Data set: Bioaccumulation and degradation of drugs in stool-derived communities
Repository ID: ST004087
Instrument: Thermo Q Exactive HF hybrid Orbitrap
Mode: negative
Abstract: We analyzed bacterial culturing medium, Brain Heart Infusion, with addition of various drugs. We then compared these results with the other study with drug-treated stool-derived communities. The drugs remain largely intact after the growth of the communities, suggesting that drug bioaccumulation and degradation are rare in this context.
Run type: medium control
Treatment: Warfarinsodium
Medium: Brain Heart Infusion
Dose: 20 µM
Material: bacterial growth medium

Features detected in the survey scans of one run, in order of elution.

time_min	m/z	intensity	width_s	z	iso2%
2.91	202.083	7.1e5	3	-	-
2.91	257.125	5.0e5	3	-	-
2.91	373.065	4.2e5	2	-	-
2.91	415.124	4.0e5	2	-	-
2.91	581.271	3.7e5	2	-	-
2.91	370.150	3.5e5	2	-	-
2.91	301.044	3.1e5	2	-	-
2.91	257.114	3.0e5	3	-	-
2.91	204.014	2.8e5	2	-	-
2.91	543.243	2.6e5	2	-	-
2.91	310.152	2.4e5	2	-	-
2.91	386.241	1.9e5	6	-	-
2.91	406.139	1.8e5	2	-	-
2.91	259.034	1.8e5	3	-	-
2.91	98.973	1.4e6	2	-	-
2.91	196.950	1.2e6	2	-	-
2.91	322.045	1.1e6	3	-	-
2.91	342.143	6.8e5	3	-	-
2.91	443.631	5.2e5	3	-	-
2.91	158.925	4.9e5	2	-	-
2.91	308.162	4.9e5	2	-	-
2.91	294.927	4.7e5	2	-	-
2.91	420.022	4.0e5	3	-	-
2.91	264.147	3.8e5	2	-	-
2.91	488.877	3.6e5	2	-	-
2.91	178.940	3.6e5	2	-	-
2.91	164.956	3.3e5	3	-	-
2.91	559.238	3.0e5	5	-	-
2.91	97.973	3.0e5	3	-	-
2.91	210.962	2.8e5	3	-	-
2.91	469.134	2.4e5	2	-	-
2.91	96.701	2.3e5	3	-	-
2.91	355.103	2.2e5	2	-	-
2.91	152.002	2.0e5	2	-	-
2.91	314.906	1.9e5	3	-	-
2.91	272.089	1.8e5	3	-	-
2.91	73.230	1.6e5	2	-	-
2.91	471.186	1.5e5	2	-	-
2.91	73.232	1.4e5	2	-	-
2.92	96.965	1.1e6	2	-	-
2.92	96.972	9.5e5	2	-	-
2.92	303.131	8.1e5	3	-	-
2.92	96.963	6.2e5	2	-	-
2.92	412.113	3.8e5	3	-	-
2.92	376.136	3.2e5	2	-	-
2.92	216.928	3.0e5	3	-	-
2.92	197.895	3.0e5	3	-	-
2.92	331.055	2.7e5	2	-	-
2.92	112.936	2.7e5	3	-	-
2.92	401.108	2.5e5	2	-	-
2.92	401.215	2.5e5	7	-	-
2.92	262.104	2.0e5	4	-	-
2.92	358.066	1.9e5	2	-	-
2.92	300.060	1.6e5	2	-	-
2.92	288.997	1.5e5	2	-	-
2.92	332.110	1.5e5	5	-	-
2.93	460.028	4.6e5	2	-	-
2.93	301.188	3.4e5	4	-	-
2.93	372.081	1.9e5	2	-	-
2.93	277.033	1.8e5	3	-	-
2.93	176.019	1.5e5	2	-	-
2.94	369.058	1.2e6	1	-	-
2.94	467.035	7.6e5	1	-	-
2.94	300.049	6.8e5	2	-	-
2.94	87.008	6.2e5	3	-	-
2.94	423.163	4.1e5	4	2	-
2.94	330.071	3.6e5	2	-	-
2.94	270.157	1.8e5	2	-	-
2.94	274.105	1.3e6	2	-	-
2.94	328.174	6.8e5	1	-	-
2.94	673.270	6.7e5	2	-	-
2.94	195.051	5.5e5	3	-	-
2.94	433.158	4.3e5	3	-	-
2.94	673.317	4.0e5	2	-	-
2.94	404.131	2.7e5	2	-	-
2.94	248.077	2.4e5	2	-	-
2.94	251.115	2.1e5	3	-	-
2.94	368.157	2.0e5	3	-	-
2.94	405.163	1.9e5	3	-	-
2.94	432.102	1.8e5	2	-	-
2.94	297.083	1.7e5	3	-	-
2.94	502.252	1.7e5	2	-	-
2.95	309.132	1.5e6	2	-	-
2.95	308.099	1.4e6	2	-	-
2.95	188.067	1.3e6	2	-	-
2.95	445.193	1.3e6	2	1	-
2.95	246.073	1.2e6	2	-	-
2.95	156.077	1.2e6	2	-	-
2.95	190.072	9.5e5	3	-	-
2.95	259.105	8.3e5	2	-	-
2.95	444.246	7.9e5	2	-	-
2.95	619.305	7.9e5	2	-	-
2.95	180.148	7.9e5	2	-	-
2.95	155.059	6.7e5	2	-	-
2.95	567.333	5.8e5	2	-	-
2.95	236.077	5.4e5	3	-	-
2.95	93.045	4.7e5	2	-	-
2.95	420.174	3.7e5	2	-	-
2.95	351.141	3.4e5	2	-	-
2.95	387.153	3.3e5	3	-	-
2.95	293.099	3.2e5	3	-	-
2.95	307.115	2.5e5	2	-	-
2.95	336.131	2.4e5	2	-	-
2.95	473.273	2.2e5	3	-	-
2.95	147.048	1.3e5	3	-	-
2.96	242.151	1.1e6	3	-	-
2.96	266.088	8.9e5	4	1	-
2.96	345.214	8.5e5	3	-	-
2.96	292.115	8.5e5	3	-	-
2.96	472.205	5.4e5	2	-	-
2.96	110.071	3.3e5	2	-	-
2.96	505.179	3.3e5	3	-	-
2.96	250.093	3.1e5	3	-	-
2.96	430.231	2.8e5	3	-	-
2.96	165.040	2.7e5	3	-	-
2.96	137.035	2.6e5	3	-	-
2.96	455.262	2.5e5	2	-	-
2.96	531.279	2.2e5	3	-	-
2.96	402.236	2.2e5	3	-	-
2.96	173.745	1.6e5	2	-	-
2.96	95.024	1.6e5	6	-	-
2.96	135.029	1.6e5	3	-	-
2.96	432.247	1.4e5	2	-	-
2.96	373.209	1.4e6	2	1	-
2.96	179.056	1.3e6	3	1	-
2.96	243.062	1.3e6	2	-	-
2.96	211.083	1.3e6	2	1	-
2.96	215.067	1.2e6	2	-	-
2.96	171.041	1.1e6	2	-	-
2.96	388.147	7.9e5	2	-	-
2.96	290.099	7.2e5	3	-	-
2.96	325.162	6.4e5	2	-	-
2.96	239.115	6.1e5	3	-	-
2.96	153.148	5.9e5	2	-	-
2.96	320.110	5.7e5	3	-	-
2.96	362.121	5.6e5	3	-	-
2.96	189.051	5.3e5	3	-	-
2.96	406.219	5.2e5	3	1	-
2.96	289.115	5.1e5	2	-	-
2.96	358.210	5.1e5	2	-	-
2.96	516.279	4.2e5	2	-	-
2.96	372.225	4.1e5	2	-	-
2.96	280.104	4.0e5	4	-	-
2.96	146.095	3.8e5	1	-	-
2.96	376.101	3.7e5	2	-	-
2.96	361.137	3.6e5	4	-	-
2.96	305.018	3.5e5	2	-	-
2.96	379.136	3.5e5	3	-	-
2.96	391.147	3.4e5	3	-	-
2.96	367.136	3.4e5	2	-	-
2.96	61.987	3.3e5	6	-	-
2.96	331.126	3.3e5	3	-	-
2.96	460.242	3.2e5	3	-	-
2.96	326.147	3.0e5	2	-	-
2.96	340.163	2.8e5	3	-	-
2.96	388.220	2.7e5	2	-	-
2.96	296.136	2.7e5	2	-	-
2.96	248.089	2.6e5	1	-	-
2.96	420.235	2.5e5	5	-	-
2.96	375.152	2.4e5	2	-	-
2.96	247.130	2.0e5	2	-	-
2.96	429.246	1.9e5	2	-	-
2.96	349.136	1.9e5	2	-	-
2.96	276.084	1.8e5	4	-	-
2.96	220.082	1.7e5	3	-	-
2.96	531.206	1.6e5	2	-	-
2.96	108.056	1.5e5	2	-	-
2.96	459.257	1.4e5	2	-	-
2.96	132.923	1.4e5	4	-	-
2.96	814.794	1.4e5	3	2	-
2.96	360.152	1.2e5	2	-	-
2.97	116.928	1.0e6	11	-	-
2.97	287.173	8.1e5	2	-	-
2.97	115.920	7.2e5	6	-	-
2.97	337.125	6.6e5	3	-	-
2.97	162.040	6.5e5	3	-	-
2.97	460.224	5.8e5	2	1	-
2.97	492.294	5.2e5	2	-	-
2.97	359.194	5.0e5	3	-	-
2.97	245.089	4.4e5	2	-	-
2.97	382.173	3.7e5	2	-	-
2.97	444.173	2.9e5	2	-	-
2.97	365.120	2.7e5	3	-	-
2.97	485.200	2.7e5	3	-	-
2.97	318.094	2.7e5	3	-	-
2.97	317.183	2.5e5	3	-	-
2.97	403.147	2.4e5	2	-	-
2.97	395.131	2.2e5	3	-	-
2.97	357.104	2.2e5	2	-	-
2.97	390.116	2.1e5	2	-	-
2.97	206.067	2.1e5	3	-	-
2.97	378.152	1.9e5	2	-	-
2.97	113.988	1.8e5	9	-	-
2.97	419.142	1.7e5	2	-	-
2.97	416.215	1.7e5	2	-	-
2.97	418.158	1.6e5	4	-	-
2.97	432.174	1.6e5	3	-	-
2.97	263.088	1.6e5	2	-	-
2.97	501.268	1.4e5	3	-	-
2.97	487.252	1.3e5	5	-	-
2.98	283.105	1.2e6	2	1	-
2.98	348.105	7.0e5	3	-	-
2.98	100.933	6.0e5	4	-	-
2.98	497.102	3.5e5	2	-	-
2.98	317.110	3.3e5	4	-	-
2.98	293.049	1.5e5	7	-	-
2.98	377.132	1.5e5	3	-	-
2.98	479.200	1.4e5	2	-	-
2.98	314.055	1.4e5	2	-	-
2.99	294.083	1.1e6	4	1	-
2.99	491.163	1.1e6	3	1	-
2.99	282.121	1.1e6	3	1	-
2.99	519.158	4.0e5	2	-	-
2.99	462.185	3.1e5	3	-	-
2.99	314.112	1.7e5	2	-	-
2.99	306.094	1.6e5	2	-	-
2.99	245.125	9.1e5	3	1	-
2.99	274.152	6.8e5	2	-	-
2.99	345.178	4.2e5	3	1	-
2.99	229.046	3.9e5	3	-	-
2.99	532.238	3.0e5	3	-	-
2.99	242.078	3.0e5	2	-	-
2.99	316.115	2.1e5	4	-	-
2.99	490.179	2.0e5	3	-	-
2.99	540.172	1.5e5	2	-	-
2.99	312.131	1.5e5	3	-	-
2.99	520.750	1.4e5	2	2	-
3.00	201.051	6.0e5	3	-	-
3.00	317.147	4.5e5	3	-	-
3.00	374.132	3.2e5	4	1	-
3.00	404.142	3.0e5	3	-	-
3.00	224.067	3.0e5	3	-	-
3.00	217.119	2.9e5	6	-	-
3.00	660.809	2.5e5	3	2	-
3.00	704.239	1.6e5	2	-	-
3.00	681.179	1.5e5	2	-	-
3.01	230.126	7.5e5	2	1	-
3.01	304.526	2.3e5	2	-	-
3.01	414.284	1.8e5	3	-	-
3.01	336.042	1.7e5	2	-	-
3.01	610.060	1.4e5	2	-	-
3.01	335.157	7.8e5	3	1	-
3.01	302.147	7.6e5	3	-	-
3.01	324.529	4.5e5	2	2	-
3.01	268.105	4.1e5	3	-	-
3.01	303.167	3.0e5	3	-	-
3.01	161.093	2.8e5	3	-	-
3.01	521.739	2.7e5	3	2	-
3.01	361.045	2.4e5	2	-	-
3.01	652.343	2.2e5	3	1	-
3.01	359.169	2.1e5	3	-	-
3.01	386.277	1.8e5	4	-	-
3.01	473.092	1.5e5	3	-	-
3.02	269.089	6.6e5	3	1	-
3.02	273.157	5.5e5	2	1	-
3.02	513.124	2.1e5	2	-	-
3.02	487.210	1.8e5	3	2	-
3.02	228.062	1.7e5	2	-	-
3.02	569.684	1.5e5	3	2	-
3.02	620.218	1.5e5	2	-	-
3.02	477.148	1.4e5	3	-	-
3.02	370.137	1.4e5	3	-	-
3.03	301.163	6.5e5	2	1	-
3.03	191.069	6.5e5	3	-	-
3.03	260.136	5.9e5	2	1	-
3.03	395.241	4.2e5	3	1	-
3.03	203.103	4.1e5	3	1	-
3.03	191.009	2.8e5	7	-	-
3.03	190.967	1.8e5	2	-	-
3.03	405.127	1.6e5	5	-	-
3.03	616.295	1.4e5	2	-	-
3.03	403.183	1.4e5	2	-	-
3.03	251.078	1.3e5	2	-	-
3.04	259.141	8.0e5	2	1	7
3.04	333.059	6.5e5	2	-	-
3.04	288.131	4.6e5	3	-	-
3.04	361.173	3.9e5	2	1	-
3.04	589.280	3.2e5	3	2	-
3.04	184.001	2.6e5	3	-	-
3.04	287.147	2.2e5	3	-	-
3.04	319.037	1.6e5	1	-	-
3.04	333.178	1.5e5	2	-	-
3.04	242.115	1.4e5	2	-	-
3.04	352.108	1.3e5	2	-	-
3.04	402.199	8.0e5	2	1	-
3.04	621.201	5.9e5	2	1	-
3.04	515.320	4.3e5	2	1	-
3.04	389.168	2.4e5	3	1	-
3.04	360.189	2.2e5	2	-	-
3.04	289.152	1.3e5	2	-	-
3.05	549.181	4.7e5	2	1	-
3.05	578.689	4.5e5	3	2	-
3.05	564.179	1.8e5	2	1	-
3.05	492.158	1.7e5	3	-	-
3.05	606.075	1.7e5	2	-	-
3.06	307.151	1.4e6	4	1	-
3.06	100.933	5.1e5	6	-	-
3.06	347.157	4.9e5	2	-	-
3.06	324.037	3.6e5	2	2	-
3.06	388.184	2.7e5	3	-	-
3.06	375.152	2.1e5	3	-	-
3.06	338.067	1.8e5	2	-	-
3.06	344.040	3.6e5	2	2	-
3.06	458.078	1.3e5	2	-	-
3.07	113.936	1.0e6	2	-	-
3.07	96.941	9.4e5	2	-	-
3.07	96.976	7.2e5	3	-	-
3.07	115.920	6.9e5	4	-	-
3.07	195.859	2.5e5	2	-	-
3.07	291.794	2.0e5	2	-	-
3.07	79.956	1.9e5	2	-	-
3.07	405.118	1.3e5	2	-	-
3.08	158.978	1.3e6	3	1	12
3.08	210.904	1.1e6	2	-	-
3.08	196.923	1.1e6	2	-	-
3.08	96.942	9.4e5	1	-	-
3.08	191.069	5.6e5	2	-	-
3.08	97.959	4.9e5	2	-	-
3.08	98.963	4.7e5	2	-	-
3.08	288.987	3.9e5	2	-	-
3.08	196.885	2.9e5	2	-	-
3.08	216.909	2.4e5	2	-	-
3.08	196.931	1.8e5	2	-	-
3.08	164.934	1.5e5	2	-	-
3.08	176.916	1.3e5	2	-	-
3.08	111.008	1.2e6	8	1	7
3.08	356.990	3.2e5	2	-	-
3.08	174.937	1.9e5	2	-	-
3.09	259.022	7.6e5	2	-	-
3.09	282.157	5.7e5	4	1	-
3.09	421.076	4.6e5	3	1	-
3.09	458.031	1.2e5	3	2	-
3.10	350.103	4.8e5	3	1	-
3.10	301.199	3.5e5	3	1	-
3.10	618.672	2.9e5	3	2	-
3.10	273.193	4.5e5	3	1	-
3.10	457.538	2.3e5	3	-	-
3.11	530.295	1.6e5	3	-	-
3.12	477.541	2.5e5	2	2	-
3.13	457.047	1.3e5	2	-	-
3.14	191.066	5.2e5	8	-	-
3.14	89.024	4.8e5	2	-	-
3.14	477.050	2.8e5	2	1	-
3.15	68.995	6.5e5	2	-	-
3.15	497.053	2.0e5	2	2	-
3.16	87.008	3.0e5	3	1	-
3.16	190.973	4.2e5	1	-	-
3.17	146.938	8.5e5	5	1	-
3.17	68.995	7.5e5	3	-	-
3.18	191.009	2.1e5	15	-	-
3.19	128.035	1.4e6	2	-	-
3.19	61.987	3.6e5	2	-	-
3.20	191.011	2.0e5	4	-	-
3.20	232.931	1.7e5	23	-	-
3.21	116.928	8.5e5	6	-	-
3.23	116.071	1.0e6	2	-	-
3.23	102.948	1.7e5	32	-	-
3.24	235.926	1.3e5	21	-	-
3.25	112.962	1.4e5	6	-	-
3.25	121.029	3.1e5	40	-	-
3.25	113.006	1.5e5	2	-	-
3.25	89.024	6.4e5	8	-	-
3.26	116.928	9.8e5	3	-	-
3.27	116.071	9.3e5	2	-	-
3.27	174.956	1.5e6	14	-	-
3.27	191.069	3.2e5	4	-	-
3.28	191.030	1.3e5	4	-	-
3.29	116.928	1.0e6	2	-	-
3.29	128.035	1.3e6	3	-	-
3.30	231.932	1.5e6	26	-	-
3.31	187.941	2.7e5	24	-	-
3.31	111.008	5.7e5	2	-	-
3.32	89.024	6.6e5	6	-	-
3.33	116.928	1.1e6	3	-	-
3.35	111.008	5.2e5	9	-	-
3.35	128.035	1.3e6	5	-	-
3.36	96.969	1.5e6	1	-	-
3.36	190.972	2.4e5	3	-	-
3.37	116.928	1.1e6	1	-	-
3.37	180.973	4.0e5	16	-	-
3.37	191.065	2.3e5	6	-	-
3.37	154.973	1.3e5	12	-	-
3.39	128.034	1.2e6	1	-	-
3.39	190.969	2.3e5	6	-	-
3.40	116.928	1.4e6	2	-	-
3.40	289.937	2.7e5	22	-	-
3.41	68.995	9.9e5	20	-	-
3.43	96.969	1.5e6	2	-	-
3.45	112.962	1.9e5	5	-	-
3.45	113.006	1.7e5	2	-	-
3.46	128.035	1.2e6	2	-	-
3.47	190.972	1.8e5	2	-	-
3.48	89.024	7.1e5	24	-	-
3.48	117.018	3.6e5	17	-	-
3.48	273.942	1.8e5	14	-	-
3.49	128.035	1.3e6	4	-	-
3.49	116.071	1.1e6	1	-	-
3.49	190.969	1.5e5	2	-	-
3.50	118.050	4.3e5	6	-	-
3.51	134.894	3.2e5	3	-	-
